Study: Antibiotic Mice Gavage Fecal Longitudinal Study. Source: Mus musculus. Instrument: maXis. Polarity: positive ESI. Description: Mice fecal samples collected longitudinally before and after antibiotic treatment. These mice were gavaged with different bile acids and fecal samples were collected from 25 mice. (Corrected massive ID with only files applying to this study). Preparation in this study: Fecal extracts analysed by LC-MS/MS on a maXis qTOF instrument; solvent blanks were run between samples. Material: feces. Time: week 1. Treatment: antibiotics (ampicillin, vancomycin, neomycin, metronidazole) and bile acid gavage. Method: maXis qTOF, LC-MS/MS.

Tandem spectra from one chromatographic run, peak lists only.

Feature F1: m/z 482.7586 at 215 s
mz,intensity
129.101,76
147.044,119
175.120,96
177.054,570
178.061,76
181.087,69
184.077,89
187.143,999
188.148,128
209.077,118
213.086,124
215.137,241
220.096,460
226.117,63
237.120,81
291.164,76
308.198,611
309.200,93
322.213,148
373.196,59
425.214,146
481.250,75

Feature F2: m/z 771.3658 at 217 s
mz,intensity
160.018,102
160.044,999
186.125,62
191.083,126
215.142,64
263.139,258
279.128,107
293.145,71
295.167,113
323.163,250
341.179,76
350.117,191
396.193,62
440.207,125
455.204,64
470.222,179
471.231,79
555.285,125
585.293,116
586.298,75
753.367,86
754.361,68

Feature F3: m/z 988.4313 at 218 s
mz,intensity
160.044,124
263.139,336
279.132,70
323.158,206
350.117,124
359.181,134
377.191,123
440.214,67
470.225,140
471.235,77
477.271,123
506.248,139
524.255,127
555.282,281
556.287,93
585.292,447
586.291,192
603.305,73
621.312,755
622.313,325
639.325,999
640.326,311

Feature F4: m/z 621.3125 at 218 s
mz,intensity
116.068,103
120.082,108
160.039,163
177.054,169
220.118,108
263.139,317
265.157,138
293.145,152
295.163,322
313.176,117
323.159,97
393.966,185
413.977,105
415.973,102
440.216,82
455.985,206
457.986,104
475.993,201
477.989,476
540.006,999
541.007,163
558.019,319

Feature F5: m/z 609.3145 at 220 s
mz,intensity
82.062,72
97.029,136
116.068,248
120.077,135
159.095,72
162.053,240
170.077,80
177.055,214
206.102,999
207.062,73
207.103,171
215.139,139
233.105,92
249.123,95
263.142,388
266.158,82
319.185,445
329.173,131
344.082,92
347.184,131
378.124,74
427.102,74

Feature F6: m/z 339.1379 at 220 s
mz,intensity
106.065,146
116.067,115
117.033,93
120.072,77
132.088,68
134.070,70
136.072,72
145.027,297
147.039,133
160.043,106
177.054,999
178.029,74
178.058,129
192.058,79
204.103,68
208.057,106
209.063,93
242.068,97
249.230,69
329.080,99
337.112,87
337.206,67

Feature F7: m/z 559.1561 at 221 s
mz,intensity
116.072,44
135.045,63
142.092,49
146.063,90
155.120,50
162.020,45
162.055,999
163.059,79
177.052,70
190.049,203
191.062,62
208.065,98
212.137,74
217.128,44
221.128,66
229.152,105
234.120,46
249.124,77
251.138,49
288.117,46
291.165,53
305.171,46

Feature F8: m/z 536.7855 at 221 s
mz,intensity
116.067,243
120.079,175
129.067,62
130.090,64
132.067,156
159.073,53
162.057,84
177.053,136
243.163,57
245.146,679
246.149,126
253.153,136
254.163,83
263.138,999
264.143,153
273.142,721
274.148,85
281.150,49
292.197,61
420.211,88
421.227,61
469.107,72

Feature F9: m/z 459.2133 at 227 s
mz,intensity
145.027,270
146.028,41
177.055,999
178.058,127
265.156,92

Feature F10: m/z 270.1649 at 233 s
mz,intensity
84.083,91
86.065,60
91.056,102
112.112,280
113.070,65
119.051,278
129.139,42
130.142,57
133.046,59
134.064,42
135.039,49
147.044,999
148.045,168
150.069,81
151.071,74
155.112,97
163.055,50
163.074,75
168.057,57
191.069,322
192.076,110
248.125,65

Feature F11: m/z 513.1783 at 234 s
mz,intensity
106.066,452
119.051,74
136.075,999
146.061,72
147.044,170
158.119,105
160.045,170
174.057,66
177.053,90
192.047,247
204.106,92
211.067,66
213.123,397
214.133,64
225.160,73
243.101,77
269.129,225
270.133,90
287.089,66
324.156,87
327.171,117
350.119,106

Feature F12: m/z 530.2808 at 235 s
mz,intensity
116.071,294
120.078,157
146.058,211
156.072,101
177.056,603
181.056,143
190.049,173
201.123,157
213.123,149
217.133,101
225.157,177
226.078,107
243.175,220
253.154,709
263.138,999
271.163,222
273.152,120
335.236,105
355.187,195
400.232,206
478.256,182
496.266,157

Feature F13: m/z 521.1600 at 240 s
mz,intensity
116.067,43
119.073,42
120.081,48
139.084,45
145.028,207
145.099,47
146.057,126
147.116,80
175.057,42
177.053,999
177.122,57
178.058,177
183.115,50
191.068,45
211.147,51
245.165,68
263.136,84
271.053,44
272.066,50
279.164,44
365.162,43
503.271,45

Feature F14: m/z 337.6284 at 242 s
mz,intensity
106.066,205
114.039,157
117.035,144
130.088,79
142.033,73
145.030,274
146.060,112
149.055,77
153.046,72
158.091,84
160.043,310
166.123,68
174.048,113
175.053,64
177.034,93
177.055,999
191.087,65
279.109,68
289.099,82
324.141,136
333.094,77
335.237,62

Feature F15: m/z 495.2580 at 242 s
mz,intensity
105.066,77
106.068,70
110.073,65
116.064,83
120.042,185
121.040,74
126.018,62
130.068,59
132.085,69
144.104,164
175.111,84
187.147,59
193.117,61
201.073,60
204.101,65
205.132,999
206.135,116
207.142,82
208.143,120
273.131,66
334.212,69
495.261,88

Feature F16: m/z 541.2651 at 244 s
mz,intensity
120.082,81
122.060,94
123.054,69
138.052,84
144.102,432
162.059,79
166.005,61
166.049,310
167.052,93
188.143,68
215.131,61
229.153,63
233.128,67
243.148,63
251.138,999
252.138,93
252.168,119
273.121,76
279.139,125
416.210,67
445.209,84
541.264,230

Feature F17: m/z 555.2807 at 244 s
mz,intensity
81.035,42
120.081,63
130.063,58
135.059,41
136.039,999
137.042,81
145.029,46
147.052,42
215.142,85
216.143,42
221.126,90
239.175,41
265.151,266
511.259,101
512.243,45
555.276,124

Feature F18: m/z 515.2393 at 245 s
mz,intensity
117.035,41
120.083,45
145.030,240
145.098,43
149.061,50
160.043,52
162.055,114
174.060,47
177.054,999
178.057,170
189.069,40
197.139,43
204.099,42
205.084,107
208.063,62
225.163,57
248.125,41
271.058,248
321.181,102
339.187,84

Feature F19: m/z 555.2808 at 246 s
mz,intensity
86.097,63
95.048,52
120.082,117
136.040,999
136.073,57
137.063,69
147.042,70
147.075,69
158.091,68
160.043,59
162.052,78
167.083,58
186.034,57
213.131,102
221.127,93
263.141,105
265.153,281
275.202,62
293.152,76
300.139,54
412.220,62
511.262,119

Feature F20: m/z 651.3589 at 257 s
mz,intensity
116.071,45
145.029,79
167.070,281
177.054,999
178.057,157
231.064,187
248.123,87
261.158,48
263.139,45
264.121,66
265.152,409
266.158,62
282.131,85
311.172,83
339.164,54
341.187,90
342.180,42
359.199,93
377.206,51
385.129,52
387.188,78
482.256,61

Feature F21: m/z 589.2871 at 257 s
mz,intensity
116.069,86
120.082,93
121.085,92
145.033,46
177.088,58
187.109,59
191.110,84
213.088,101
229.083,93
261.133,52
263.095,56
263.139,136
285.074,999
291.053,55
297.143,82
299.170,46
300.156,82
309.141,108
336.091,73
558.021,49
573.334,58
587.215,52

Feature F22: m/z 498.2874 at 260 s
mz,intensity
116.075,54
125.000,61
126.024,159
157.099,59
159.116,62
177.058,78
183.117,63
184.073,999
185.076,104
187.114,69
199.148,87
208.066,72
209.135,65
211.146,55
213.159,96
225.155,69
227.142,157
227.171,57
319.242,147
337.244,64
462.261,124
463.268,88

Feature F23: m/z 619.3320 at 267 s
mz,intensity
86.097,71
116.071,172
146.061,57
177.056,144
186.964,66
250.106,610
251.116,87
263.139,70
267.940,79
331.951,106
351.962,183
363.189,213
391.188,91
393.969,151
413.973,100
415.970,208
455.988,200
475.995,231
477.989,346
540.007,999
541.023,60
558.021,314

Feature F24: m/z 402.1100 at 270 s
mz,intensity
120.083,45
145.035,56
182.060,62
183.065,48
194.060,48
228.046,999
228.096,42
229.048,214
230.045,124
256.044,47

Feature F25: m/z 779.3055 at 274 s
mz,intensity
145.028,85
147.044,73
147.078,65
177.054,999
178.061,80
188.031,121
190.048,84
201.051,65
243.106,58
251.194,58
265.155,270
266.160,75
291.135,61
374.246,60
441.195,182
462.265,124
463.269,70
487.242,67
603.264,79
699.395,59
736.485,63
779.312,95

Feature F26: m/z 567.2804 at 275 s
mz,intensity
105.071,73
116.069,107
145.048,91
161.128,81
162.053,101
164.067,115
177.051,78
177.126,238
178.123,105
197.104,147
198.109,94
200.107,161
208.061,97
211.139,77
245.153,73
259.109,260
261.123,999
262.124,152
277.152,77
310.192,218
516.176,99
565.362,227

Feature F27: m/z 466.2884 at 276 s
mz,intensity
94.064,74
99.079,84
135.116,81
137.058,161
147.045,117
156.077,103
167.035,122
177.057,81
200.131,76
201.161,122
213.160,95
247.166,154
248.100,75
275.165,191
287.091,669
288.092,227
293.209,82
304.168,82
387.295,76
463.271,90
464.277,136
466.289,999

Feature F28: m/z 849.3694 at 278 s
mz,intensity
147.046,297
177.054,999
178.055,64
235.142,85
248.120,71
323.088,376
324.097,87
326.233,112
411.189,255
413.275,165
422.165,97
437.168,95
439.093,65
439.189,834
440.189,216
557.225,86
585.224,372
586.215,77
587.233,69
615.239,270
616.239,81
849.377,79

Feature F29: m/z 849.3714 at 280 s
mz,intensity
147.043,116
162.054,128
169.098,269
177.055,999
207.071,177
308.216,134
323.094,279
326.236,118
411.184,197
412.197,145
413.273,675
432.236,107
439.188,645
440.195,290
441.193,102
446.262,200
585.212,213
587.242,137
607.274,139
615.236,207
693.379,138
720.370,122

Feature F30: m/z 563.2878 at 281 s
mz,intensity
116.071,315
120.084,252
145.024,120
146.063,107
169.138,200
175.041,103
177.056,999
178.058,135
181.129,97
202.147,82
209.128,228
225.158,629
228.071,90
253.156,286
254.155,116
257.129,124
263.135,130
272.123,103
273.190,81
301.096,88
466.196,128
561.329,94
